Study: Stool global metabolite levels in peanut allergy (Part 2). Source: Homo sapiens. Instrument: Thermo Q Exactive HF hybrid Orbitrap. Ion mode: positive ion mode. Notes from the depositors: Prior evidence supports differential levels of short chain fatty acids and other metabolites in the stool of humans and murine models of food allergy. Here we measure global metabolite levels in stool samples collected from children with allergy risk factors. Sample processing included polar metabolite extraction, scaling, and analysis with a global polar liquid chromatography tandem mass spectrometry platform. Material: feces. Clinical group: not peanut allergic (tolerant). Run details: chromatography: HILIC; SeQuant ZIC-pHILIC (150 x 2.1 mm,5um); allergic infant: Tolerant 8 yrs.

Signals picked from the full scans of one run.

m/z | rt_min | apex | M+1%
147.0769 | 10.73 | 1.8e5 | -
163.1332 | 10.73 | 1.8e5 | -
277.1407 | 10.75 | 3.6e5 | 17
233.1509 | 10.75 | 2.4e5 | -
266.1250 | 10.75 | 2.1e5 | -
365.1075 | 10.75 | 1.4e5 | -
351.1148 | 10.78 | 6.8e5 | 10
250.1294 | 10.78 | 6.7e5 | 13
120.0416 | 10.78 | 5.2e5 | -
274.1885 | 10.78 | 4.5e5 | 15
202.1079 | 10.78 | 3.5e5 | -
208.0816 | 10.78 | 3.4e5 | -
120.0891 | 10.78 | 3.2e5 | -
285.1261 | 10.78 | 2.5e5 | -
139.0184 | 10.78 | 2.3e5 | -
203.0924 | 10.78 | 1.9e5 | -
175.0722 | 10.78 | 1.9e5 | -
266.0680 | 10.78 | 1.7e5 | -
341.1592 | 10.78 | 1.7e5 | -
244.0805 | 10.78 | 1.5e5 | -
135.1020 | 10.81 | 7.4e5 | -
236.1138 | 10.81 | 6.7e5 | 14
190.0717 | 10.81 | 5.3e5 | -
247.1278 | 10.81 | 3.1e5 | -
286.1409 | 10.81 | 3.0e5 | -
286.1383 | 10.81 | 2.9e5 | -
264.1065 | 10.81 | 2.4e5 | -
348.1461 | 10.81 | 2.4e5 | 34
217.1557 | 10.81 | 2.3e5 | -
369.1347 | 10.81 | 2.2e5 | -
144.0661 | 10.81 | 1.3e5 | -
236.1127 | 10.84 | 6.8e5 | 14
246.1803 | 10.84 | 6.6e5 | 13
250.1275 | 10.84 | 5.7e5 | 15
351.1178 | 10.84 | 3.9e5 | 17
208.0825 | 10.84 | 3.2e5 | -
348.1420 | 10.84 | 3.1e5 | 26
123.0409 | 10.84 | 2.0e5 | -
369.1391 | 10.84 | 1.3e5 | -
246.1823 | 10.86 | 5.0e5 | 17
103.1236 | 10.86 | 3.4e5 | -
128.0712 | 10.86 | 2.4e5 | -
341.1552 | 10.86 | 2.4e5 | -
266.1221 | 10.86 | 1.6e5 | -
272.1251 | 10.88 | 8.5e5 | -
202.0712 | 10.88 | 8.4e5 | 14
121.0631 | 10.88 | 3.7e5 | -
206.1029 | 10.88 | 2.0e5 | -
169.0979 | 10.88 | 1.9e5 | -
132.0771 | 10.88 | 1.7e5 | -
120.0882 | 10.88 | 1.6e5 | -
120.0437 | 10.88 | 1.5e5 | -
233.1120 | 10.88 | 1.4e5 | -
156.0409 | 10.91 | 6.8e5 | 20
130.0868 | 10.91 | 3.3e5 | -
190.1444 | 10.91 | 3.0e5 | -
263.1252 | 10.91 | 2.4e5 | -
119.7536 | 10.91 | 2.3e5 | -
161.0926 | 10.91 | 2.1e5 | -
107.0661 | 10.91 | 1.6e5 | -
156.0063 | 10.91 | 1.4e5 | 29
358.1630 | 10.91 | 1.4e5 | -
144.9827 | 10.93 | 3.4e5 | -
159.0768 | 10.93 | 2.9e5 | -
289.1098 | 10.93 | 2.6e5 | -
80.0374 | 10.93 | 2.4e5 | -
150.0590 | 10.93 | 2.3e5 | -
146.1183 | 10.93 | 2.3e5 | -
192.0859 | 10.93 | 2.1e5 | -
233.1143 | 10.93 | 1.7e5 | -
220.1365 | 10.93 | 1.7e5 | -
263.1223 | 10.93 | 1.6e5 | -
358.1586 | 10.93 | 1.6e5 | -
360.1520 | 10.93 | 1.5e5 | -
119.7549 | 10.93 | 1.4e5 | -
118.0798 | 10.96 | 4.0e5 | -
264.1090 | 10.96 | 2.2e5 | -
80.0371 | 10.96 | 2.1e5 | -
84.0450 | 10.96 | 2.1e5 | -
162.1131 | 10.96 | 2.0e5 | -
166.0867 | 10.96 | 1.9e5 | -
168.1019 | 10.96 | 1.8e5 | -
120.3795 | 10.96 | 1.7e5 | -
155.6142 | 10.96 | 1.5e5 | -
192.0874 | 10.98 | 2.3e5 | -
220.0826 | 10.98 | 2.2e5 | -
202.1083 | 10.98 | 2.1e5 | -
111.0559 | 10.98 | 1.6e5 | -
229.0808 | 10.98 | 1.4e5 | -
190.1192 | 11.01 | 5.8e5 | -
276.1904 | 11.01 | 4.2e5 | 18
90.0399 | 11.01 | 4.0e5 | -
90.0705 | 11.01 | 3.5e5 | -
231.0966 | 11.01 | 2.6e5 | -
164.0851 | 11.01 | 2.4e5 | -
285.1459 | 11.01 | 2.3e5 | 17
191.0783 | 11.01 | 2.0e5 | -
130.0867 | 11.01 | 1.9e5 | -
190.1445 | 11.01 | 1.8e5 | -
166.0541 | 11.01 | 1.7e5 | -
214.0919 | 11.01 | 1.7e5 | -
163.1334 | 11.01 | 1.6e5 | -
95.0611 | 11.01 | 1.6e5 | -
200.0665 | 11.01 | 1.5e5 | -
161.0925 | 11.01 | 1.5e5 | -
160.0974 | 11.01 | 1.4e5 | -
229.0832 | 11.01 | 1.4e5 | -
90.0400 | 11.04 | 6.0e5 | -
132.0772 | 11.04 | 4.5e5 | -
276.1931 | 11.04 | 3.3e5 | 23
258.1083 | 11.04 | 3.1e5 | -
144.9827 | 11.04 | 2.5e5 | -
164.0674 | 11.04 | 1.7e5 | -
74.0972 | 11.04 | 1.4e5 | -
198.0769 | 11.04 | 1.3e5 | -
156.1128 | 11.06 | 7.6e5 | -
205.1190 | 11.06 | 5.5e5 | -
152.1287 | 11.06 | 4.4e5 | -
172.0609 | 11.06 | 2.6e5 | -
120.0413 | 11.06 | 2.5e5 | -
285.1434 | 11.06 | 2.5e5 | 16
186.0769 | 11.06 | 2.5e5 | -
231.0986 | 11.06 | 2.4e5 | -
171.1133 | 11.06 | 2.3e5 | -
90.0467 | 11.06 | 2.1e5 | -
139.0185 | 11.06 | 2.0e5 | -
271.1301 | 11.06 | 1.7e5 | -
220.0804 | 11.06 | 1.7e5 | -
198.0757 | 11.06 | 1.7e5 | -
90.0409 | 11.08 | 8.5e5 | -
307.1485 | 11.08 | 5.5e5 | 19
307.1514 | 11.08 | 5.0e5 | 21
148.0973 | 11.08 | 2.0e5 | -
80.0633 | 11.08 | 1.9e5 | -
130.0869 | 11.08 | 1.8e5 | -
294.1164 | 11.08 | 1.7e5 | -
191.0767 | 11.08 | 1.6e5 | -
93.0453 | 11.08 | 1.4e5 | -
135.1021 | 11.10 | 5.1e5 | -
134.0818 | 11.13 | 2.3e5 | -
270.1198 | 11.13 | 2.1e5 | -
100.0762 | 11.13 | 2.0e5 | -
270.1170 | 11.13 | 1.9e5 | -
131.0822 | 11.15 | 5.0e5 | -
273.1093 | 11.15 | 1.8e5 | -
129.0663 | 11.17 | 3.4e5 | -
233.0621 | 11.17 | 2.2e5 | -
273.1067 | 11.17 | 1.7e5 | -
90.2585 | 11.17 | 1.4e5 | -
131.0819 | 11.19 | 4.4e5 | -
180.0873 | 11.19 | 3.0e5 | -
89.8527 | 11.19 | 2.9e5 | -
233.0646 | 11.19 | 2.4e5 | -
91.0526 | 11.22 | 6.9e5 | -
129.0551 | 11.22 | 4.7e5 | -
90.2593 | 11.22 | 2.8e5 | -
229.1288 | 11.24 | 7.5e5 | 14
245.1144 | 11.24 | 7.2e5 | -
162.0767 | 11.24 | 3.1e5 | -
261.1433 | 11.24 | 2.2e5 | 10
190.1084 | 11.24 | 1.6e5 | -
229.1306 | 11.26 | 8.2e5 | 13
239.1401 | 11.26 | 5.8e5 | 13
259.1415 | 11.26 | 3.0e5 | -
261.1461 | 11.26 | 2.2e5 | 10
90.0864 | 11.26 | 2.2e5 | -
171.1133 | 11.26 | 1.7e5 | -
189.1592 | 11.26 | 1.5e5 | -
335.0967 | 11.29 | 3.3e5 | -
259.1390 | 11.29 | 3.3e5 | -
88.0401 | 11.29 | 3.1e5 | -
189.1606 | 11.29 | 3.0e5 | -
218.1319 | 11.29 | 2.4e5 | -
241.0806 | 11.29 | 1.7e5 | -
103.1236 | 11.32 | 5.7e5 | -
365.1076 | 11.32 | 2.8e5 | 19
279.1176 | 11.32 | 2.7e5 | 9
279.1201 | 11.32 | 2.4e5 | 11
203.1038 | 11.32 | 1.8e5 | -
269.1508 | 11.32 | 1.5e5 | -
239.1379 | 11.34 | 4.8e5 | 14
335.0932 | 11.34 | 3.4e5 | -
291.1565 | 11.34 | 3.4e5 | 17
234.0760 | 11.34 | 2.6e5 | -
218.0652 | 11.34 | 2.3e5 | -
241.0832 | 11.34 | 1.9e5 | -
165.0955 | 11.34 | 1.5e5 | -
184.0606 | 11.37 | 1.9e5 | -
293.1327 | 11.37 | 1.4e5 | -
258.1575 | 11.37 | 1.3e5 | -
83.0499 | 11.39 | 7.6e5 | -
90.0403 | 11.39 | 6.8e5 | -
291.1536 | 11.39 | 3.4e5 | -
206.1015 | 11.39 | 3.2e5 | 16
234.0783 | 11.39 | 1.9e5 | -
244.2034 | 11.39 | 1.6e5 | -
132.0661 | 11.42 | 4.4e5 | -
274.1383 | 11.42 | 3.3e5 | -
274.1409 | 11.42 | 3.2e5 | -
191.0743 | 11.42 | 3.0e5 | 14
90.0407 | 11.42 | 2.9e5 | -
269.1144 | 11.42 | 2.5e5 | -
218.0670 | 11.42 | 2.2e5 | -
269.1119 | 11.42 | 2.0e5 | -
88.0764 | 11.42 | 1.4e5 | -
90.0398 | 11.46 | 3.0e5 | -
147.1086 | 11.46 | 2.0e5 | -
244.2008 | 11.46 | 1.7e5 | -
256.0918 | 11.49 | 7.7e5 | 12
135.1021 | 11.49 | 7.1e5 | -
206.1029 | 11.49 | 6.5e5 | -
84.0815 | 11.49 | 3.3e5 | -
126.0226 | 11.49 | 2.7e5 | -
146.0818 | 11.49 | 2.6e5 | -
182.0454 | 11.49 | 2.2e5 | -
160.1085 | 11.51 | 4.2e5 | -
220.0808 | 11.51 | 3.1e5 | -
172.0611 | 11.51 | 3.0e5 | -
219.0967 | 11.51 | 3.0e5 | -
303.1647 | 11.51 | 2.8e5 | -
147.0449 | 11.51 | 1.8e5 | -
219.0985 | 11.53 | 3.5e5 | -
274.1045 | 11.53 | 2.9e5 | 9
220.0826 | 11.53 | 2.6e5 | -
171.1497 | 11.53 | 2.0e5 | -
129.1030 | 11.53 | 1.7e5 | -
147.0437 | 11.53 | 1.6e5 | -
267.0961 | 11.53 | 1.6e5 | -
101.0715 | 11.53 | 1.6e5 | -
238.0930 | 11.56 | 5.0e5 | -
84.0814 | 11.56 | 4.6e5 | -
110.0719 | 11.56 | 3.0e5 | -
303.1678 | 11.56 | 2.4e5 | -
213.0992 | 11.56 | 2.4e5 | -
277.1381 | 11.56 | 2.4e5 | -
196.0822 | 11.56 | 2.3e5 | -
267.0987 | 11.56 | 2.1e5 | -
80.0634 | 11.56 | 2.0e5 | -
293.1357 | 11.56 | 1.9e5 | -
225.1853 | 11.56 | 1.8e5 | -
90.0919 | 11.56 | 1.8e5 | -
80.0376 | 11.56 | 1.8e5 | -
164.0669 | 11.56 | 1.8e5 | -
86.0606 | 11.56 | 1.5e5 | -
144.1025 | 11.56 | 1.4e5 | -
202.0712 | 11.58 | 5.3e5 | -
274.1020 | 11.58 | 3.4e5 | 7
166.0868 | 11.58 | 3.0e5 | -
171.1131 | 11.58 | 2.8e5 | -
213.0974 | 11.58 | 2.4e5 | -
189.1704 | 11.58 | 2.4e5 | -
163.1331 | 11.58 | 2.2e5 | -
147.1091 | 11.58 | 2.0e5 | -
277.1407 | 11.58 | 1.8e5 | -
252.1090 | 11.58 | 1.4e5 | -
132.0772 | 11.61 | 6.4e5 | -
238.0911 | 11.61 | 4.9e5 | -
173.0926 | 11.61 | 4.3e5 | -
130.0867 | 11.61 | 3.3e5 | -
349.1339 | 11.61 | 3.0e5 | 14
164.0674 | 11.61 | 2.7e5 | -
330.1376 | 11.61 | 2.6e5 | 23
248.0599 | 11.61 | 2.1e5 | -
133.0612 | 11.61 | 1.7e5 | -
434.2219 | 11.61 | 1.4e5 | -
306.1197 | 11.61 | 1.4e5 | -
157.0611 | 11.63 | 3.5e5 | -
139.0182 | 11.63 | 3.0e5 | -
80.0371 | 11.63 | 2.5e5 | -
258.1071 | 11.63 | 2.4e5 | -
258.1098 | 11.63 | 1.8e5 | -
189.0758 | 11.63 | 1.8e5 | -
141.5820 | 11.63 | 1.7e5 | -
169.1337 | 11.63 | 1.6e5 | -
248.0575 | 11.63 | 1.5e5 | -
225.0614 | 11.63 | 1.4e5 | -
176.0688 | 11.65 | 1.5e5 | -
214.0914 | 11.65 | 1.4e5 | -
170.0427 | 11.69 | 6.1e5 | -
202.0718 | 11.69 | 5.1e5 | 8
157.0614 | 11.69 | 3.5e5 | -
206.1033 | 11.69 | 3.5e5 | -
148.4901 | 11.69 | 3.4e5 | -
131.0341 | 11.69 | 2.2e5 | -
130.0229 | 11.69 | 1.9e5 | -
85.0291 | 11.69 | 1.8e5 | -
276.1201 | 11.71 | 7.6e5 | -
266.1044 | 11.71 | 6.1e5 | -
158.0816 | 11.71 | 4.6e5 | -
147.6329 | 11.71 | 4.0e5 | -
148.1252 | 11.71 | 3.4e5 | 38
133.0613 | 11.71 | 2.9e5 | -
157.0975 | 11.71 | 2.5e5 | -
113.0005 | 11.71 | 2.1e5 | -
111.0447 | 11.71 | 1.9e5 | -
161.0925 | 11.71 | 1.9e5 | -
248.1139 | 11.71 | 1.8e5 | -
351.1740 | 11.71 | 1.7e5 | -
211.1068 | 11.71 | 1.6e5 | -
266.1067 | 11.74 | 5.5e5 | -
171.0769 | 11.74 | 5.3e5 | -
144.9825 | 11.74 | 3.2e5 | -
148.4884 | 11.74 | 2.8e5 | -
169.0975 | 11.74 | 2.0e5 | -
187.1805 | 11.74 | 1.9e5 | -
295.1151 | 11.74 | 1.9e5 | -
115.0870 | 11.74 | 1.7e5 | -
278.1224 | 11.74 | 1.4e5 | -
281.1051 | 11.74 | 1.4e5 | -
103.0586 | 11.74 | 1.4e5 | -
147.6346 | 11.77 | 2.6e5 | -
317.1723 | 11.77 | 2.6e5 | 21
175.1440 | 11.77 | 2.6e5 | -
211.1086 | 11.77 | 1.9e5 | -
130.0239 | 11.77 | 1.9e5 | -
203.1747 | 11.77 | 1.8e5 | -
130.0774 | 11.77 | 1.7e5 | -
147.6660 | 11.77 | 1.7e5 | -
351.1777 | 11.77 | 1.6e5 | -
354.2831 | 11.77 | 1.6e5 | -
90.0714 | 11.77 | 1.6e5 | -
289.1860 | 11.77 | 1.6e5 | -
249.1092 | 11.77 | 1.5e5 | -
72.0452 | 11.77 | 1.5e5 | -
148.4568 | 11.77 | 1.5e5 | -
151.0794 | 11.77 | 1.4e5 | -
146.9810 | 11.77 | 1.4e5 | -
97.9919 | 11.77 | 1.4e5 | -
280.1035 | 11.79 | 8.3e5 | 16
203.1383 | 11.79 | 5.3e5 | -
91.0591 | 11.79 | 3.7e5 | -
148.1263 | 11.79 | 3.3e5 | -
118.0627 | 11.79 | 3.2e5 | -
80.0631 | 11.79 | 2.5e5 | -
148.0305 | 11.79 | 1.7e5 | -
295.1122 | 11.79 | 1.6e5 | -
226.0823 | 11.79 | 1.5e5 | -
117.0916 | 11.79 | 1.4e5 | -
342.1409 | 11.79 | 1.4e5 | -
214.0900 | 11.79 | 1.4e5 | -
104.0902 | 11.82 | 3.8e5 | -
434.1911 | 11.82 | 3.5e5 | 34
317.1689 | 11.82 | 3.4e5 | 16
113.0001 | 11.82 | 3.2e5 | -
176.0556 | 11.82 | 3.1e5 | -
249.1070 | 11.82 | 2.8e5 | -
150.0586 | 11.82 | 2.7e5 | -
330.1411 | 11.82 | 2.4e5 | -
248.1115 | 11.82 | 2.0e5 | -
191.1224 | 11.82 | 1.9e5 | -
128.0708 | 11.82 | 1.8e5 | -
148.0864 | 11.82 | 1.4e5 | -
133.0977 | 11.82 | 1.4e5 | -
203.1396 | 11.85 | 7.7e5 | 11
118.1095 | 11.85 | 5.4e5 | -
367.1191 | 11.85 | 3.2e5 | -
139.0182 | 11.85 | 2.7e5 | -
147.9961 | 11.85 | 2.4e5 | -
164.0923 | 11.85 | 1.8e5 | -
104.0522 | 11.87 | 5.6e5 | -
101.0795 | 11.87 | 4.0e5 | -
80.0375 | 11.87 | 1.8e5 | -
299.1617 | 11.87 | 1.6e5 | -
299.1587 | 11.87 | 1.5e5 | -
367.1231 | 11.89 | 2.8e5 | 17
118.0997 | 11.89 | 2.0e5 | -
118.1327 | 11.89 | 1.9e5 | -
258.1573 | 11.89 | 1.9e5 | -
69.0343 | 11.91 | 5.1e5 | -
434.1868 | 11.91 | 4.4e5 | -
119.0839 | 11.91 | 3.4e5 | -
117.7820 | 11.91 | 2.3e5 | -
118.3921 | 11.91 | 2.0e5 | -
128.0711 | 11.91 | 1.7e5 | -
315.1201 | 11.93 | 2.5e5 | 13
142.0501 | 11.93 | 1.6e5 | -
82.0658 | 11.93 | 1.4e5 | -
212.0545 | 11.96 | 8.0e5 | 12
123.0409 | 11.96 | 3.3e5 | -
258.1547 | 11.96 | 2.6e5 | -
118.0404 | 11.96 | 2.2e5 | -
116.0347 | 11.96 | 1.8e5 | -
404.1529 | 11.96 | 1.4e5 | -
203.1147 | 11.98 | 2.9e5 | -
203.1128 | 11.98 | 2.6e5 | -
88.0482 | 11.98 | 2.5e5 | -
118.0734 | 11.98 | 2.3e5 | -
118.1334 | 11.98 | 2.0e5 | -
83.0500 | 11.98 | 1.6e5 | -
87.0642 | 11.98 | 1.5e5 | -
188.0562 | 12.00 | 4.7e5 | -
166.0715 | 12.00 | 4.2e5 | -
329.1716 | 12.00 | 2.7e5 | -
320.1437 | 12.00 | 2.6e5 | 13
315.1168 | 12.00 | 2.6e5 | 13
117.7820 | 12.00 | 2.3e5 | 26
118.3926 | 12.00 | 2.2e5 | -
320.1468 | 12.00 | 1.6e5 | 20
134.0169 | 12.00 | 1.6e5 | -
101.0421 | 12.00 | 1.5e5 | -
